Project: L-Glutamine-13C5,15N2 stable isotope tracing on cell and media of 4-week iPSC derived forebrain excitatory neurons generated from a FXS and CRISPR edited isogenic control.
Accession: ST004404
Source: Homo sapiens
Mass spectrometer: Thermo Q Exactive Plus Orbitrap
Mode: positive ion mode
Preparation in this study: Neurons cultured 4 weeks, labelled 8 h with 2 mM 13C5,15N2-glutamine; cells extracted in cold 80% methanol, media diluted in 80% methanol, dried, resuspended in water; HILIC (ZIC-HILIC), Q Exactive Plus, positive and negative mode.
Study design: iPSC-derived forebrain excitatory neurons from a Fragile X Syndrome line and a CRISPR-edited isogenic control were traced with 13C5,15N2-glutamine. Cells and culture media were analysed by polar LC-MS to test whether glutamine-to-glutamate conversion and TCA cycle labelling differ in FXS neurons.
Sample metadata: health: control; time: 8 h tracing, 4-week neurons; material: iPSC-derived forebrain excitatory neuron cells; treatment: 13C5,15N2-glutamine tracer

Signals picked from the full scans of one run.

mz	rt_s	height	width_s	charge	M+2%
85.078	756	5.3e4	14	-	-
116.073	756	5.1e4	7	-	-
368.221	758	6.8e5	19	1	-
147.119	758	3.1e5	14	-	-
173.129	758	2.4e5	20	-	-
435.195	758	1.7e5	23	-	-
192.106	758	1.7e5	17	-	-
185.069	758	1.6e5	19	-	-
353.147	758	1.2e5	24	-	-
147.122	758	1.2e5	10	-	-
212.106	758	1.0e5	26	-	-
582.273	758	8.0e4	30	-	-
311.036	758	8.0e4	29	-	-
108.056	758	7.8e4	68	-	-
624.300	758	5.9e4	6	-	-
206.190	758	4.7e4	10	-	-
112.089	758	4.7e4	37	-	-
234.077	759	8.3e5	29	1	-
74.061	759	7.4e5	14	-	-
337.170	759	6.5e5	20	-	-
250.051	759	5.6e5	26	-	-
365.105	759	2.4e5	27	-	-
260.072	759	1.0e5	24	-	-
185.184	759	6.0e4	19	-	-
173.092	759	5.6e4	27	-	-
168.123	759	5.6e4	36	-	-
252.049	759	4.7e4	13	-	-
82.066	760	1.6e5	35	-	-
399.157	760	1.1e5	29	-	-
433.204	760	7.4e4	14	-	-
610.185	760	4.9e4	19	-	-
222.110	760	4.5e4	23	-	-
360.196	762	8.5e4	14	-	-
167.107	762	7.2e4	12	-	-
313.176	762	5.0e4	13	-	-
118.087	763	8.5e5	13	-	-
266.079	763	1.1e5	39	-	-
147.126	763	8.5e4	19	-	-
600.283	763	8.2e4	30	-	-
129.074	763	8.2e4	40	-	-
271.143	763	7.1e4	29	-	-
136.112	763	4.6e4	17	-	-
117.091	763	4.4e4	9	-	-
233.125	765	2.1e5	17	-	-
174.124	765	4.2e4	16	-	-
184.133	766	5.2e4	12	-	-
179.118	766	4.6e4	40	-	-
231.069	768	3.1e5	22	-	-
249.067	768	2.2e5	20	-	-
315.039	768	9.2e4	16	-	-
211.072	768	9.1e4	33	-	-
74.100	768	7.1e4	12	-	-
150.027	768	6.2e4	17	-	-
75.100	769	5.8e5	317	-	-
284.961	769	6.4e4	48	-	-
89.060	769	5.3e4	6	-	-
153.091	769	4.3e4	13	-	-
120.102	769	4.3e4	7	-	-
133.086	769	3.7e4	10	-	-
74.061	771	8.0e5	7	-	-
100.076	771	4.0e5	293	-	-
130.098	771	3.1e5	7	-	-
247.043	771	7.0e4	19	-	-
164.930	771	5.3e4	12	-	-
164.093	771	5.1e4	13	-	-
91.095	772	5.3e4	22	-	-
78.956	772	4.9e4	10	-	-
129.055	772	4.6e4	13	-	-
186.124	773	6.6e4	35	-	-
127.123	773	6.4e4	52	-	-
286.958	773	5.7e4	12	-	-
143.118	773	5.5e4	91	-	-
164.107	773	5.2e4	39	-	-
200.165	773	4.7e4	16	-	-
107.071	773	4.7e4	20	-	-
192.102	773	3.8e4	10	-	-
195.113	773	3.5e4	13	-	-
300.645	775	5.6e4	19	-	-
309.227	775	5.4e4	30	-	-
365.188	776	1.0e5	16	-	-
99.067	776	5.6e4	74	-	-
157.170	776	5.5e4	20	-	-
70.066	778	4.5e5	10	-	-
387.170	778	6.8e4	14	-	-
215.158	778	4.7e4	9	-	-
165.071	779	9.2e4	218	-	-
314.269	779	6.1e4	13	-	-
290.269	779	5.6e4	101	-	-
175.104	781	2.8e5	10	-	-
114.103	781	1.6e5	19	-	-
213.124	781	8.7e4	52	-	-
239.078	781	7.7e4	16	-	-
343.194	781	5.8e4	17	-	-
191.180	781	5.5e4	46	-	-
178.086	781	5.2e4	26	-	-
199.015	781	4.8e4	42	-	-
161.092	781	4.6e4	9	-	-
237.081	782	3.3e5	27	-	-
365.176	782	6.6e4	16	-	-
167.107	782	5.4e4	23	-	-
183.113	782	4.9e4	26	-	-
84.064	782	4.8e4	14	-	-
240.143	782	4.5e4	25	-	-
132.056	782	4.4e4	13	-	-
235.057	784	2.1e5	25	-	-
415.176	784	1.6e5	17	-	-
180.074	784	1.1e5	20	-	-
567.307	784	7.5e4	13	-	-
198.128	784	6.8e4	38	-	-
246.134	784	6.6e4	26	-	-
237.196	784	6.5e4	66	-	-
162.113	784	5.6e4	35	-	-
126.075	784	4.8e4	27	-	-
114.105	784	4.4e4	17	-	-
317.060	785	7.2e4	27	-	-
368.196	785	6.5e4	19	-	-
178.035	785	6.3e4	20	-	-
257.039	785	5.7e4	23	-	-
279.141	785	5.5e4	22	-	-
113.060	785	4.5e4	19	-	-
188.092	785	3.5e4	12	-	-
238.115	786	4.9e5	27	1	-
393.194	786	3.6e5	17	1	-
396.227	786	2.7e5	30	1	-
393.182	786	1.8e5	14	1	-
371.200	786	1.8e5	13	-	-
343.045	786	8.7e4	30	-	-
201.135	786	7.2e4	13	-	-
545.325	786	6.9e4	10	-	-
253.096	786	6.7e4	26	-	-
286.310	786	6.4e4	39	-	-
164.093	786	5.8e4	88	-	-
195.088	786	5.3e4	13	-	-
150.066	786	5.3e4	17	-	-
203.121	786	5.2e4	17	-	-
181.135	786	4.8e4	19	-	-
183.149	786	4.7e4	25	-	-
179.090	788	2.5e5	23	-	-
175.135	788	2.5e5	12	-	-
157.109	788	2.2e5	22	-	-
254.092	788	1.5e5	26	-	-
182.093	788	7.4e4	58	-	-
115.076	788	5.6e4	7	-	-
97.065	788	5.5e4	9	-	-
182.118	788	4.5e4	39	-	-
157.145	788	4.2e4	14	-	-
110.097	788	4.1e4	30	-	-
70.066	789	5.3e5	14	-	-
213.075	789	3.2e5	22	-	-
175.132	789	1.8e5	20	-	-
175.094	789	1.5e5	12	-	-
116.127	789	1.4e5	133	-	-
175.044	789	1.4e5	26	-	-
177.119	789	1.0e5	32	-	-
131.129	789	9.6e4	16	-	-
408.189	789	8.5e4	17	-	-
116.082	789	8.3e4	56	-	-
175.146	789	8.2e4	10	-	-
388.202	789	7.6e4	25	-	-
165.102	789	6.5e4	82	-	-
111.044	789	6.4e4	9	-	-
181.122	789	5.3e4	32	-	-
198.098	789	5.1e4	19	-	-
241.065	791	2.0e5	29	-	-
259.075	791	2.0e5	27	-	-
175.139	791	1.1e5	32	-	-
108.056	791	7.1e4	14	-	-
499.146	791	5.4e4	9	-	-
238.180	791	5.2e4	14	-	-
126.103	791	4.8e4	7	-	-
340.268	791	4.8e4	29	-	-
85.040	791	4.6e4	9	-	-
149.096	791	4.5e4	12	-	-
180.136	792	1.1e5	25	-	-
240.113	792	8.0e4	22	-	-
259.063	792	8.0e4	14	-	-
286.958	792	6.8e4	33	-	-
391.053	792	6.3e4	20	-	-
205.086	792	6.2e4	26	-	-
111.094	792	5.1e4	19	-	-
277.073	794	1.4e5	27	-	-
276.074	794	1.1e5	23	-	-
145.170	794	4.4e4	36	-	-
325.047	795	1.1e5	29	-	-
415.164	795	6.5e4	17	-	-
79.042	795	6.4e4	132	-	-
194.154	795	5.3e4	29	-	-
185.165	795	4.4e4	17	-	-
326.280	796	5.2e4	36	-	-
133.076	796	5.0e4	32	-	-
140.021	796	4.2e4	10	-	-
166.123	798	6.2e4	12	-	-
183.102	798	5.1e4	13	-	-
157.080	798	4.0e4	23	-	-
84.064	799	5.6e4	64	-	-
187.144	799	5.0e4	72	-	-
97.065	799	4.5e4	19	-	-
208.170	801	5.9e4	22	-	-
137.065	801	4.6e4	19	-	-
272.186	801	4.4e4	14	-	-
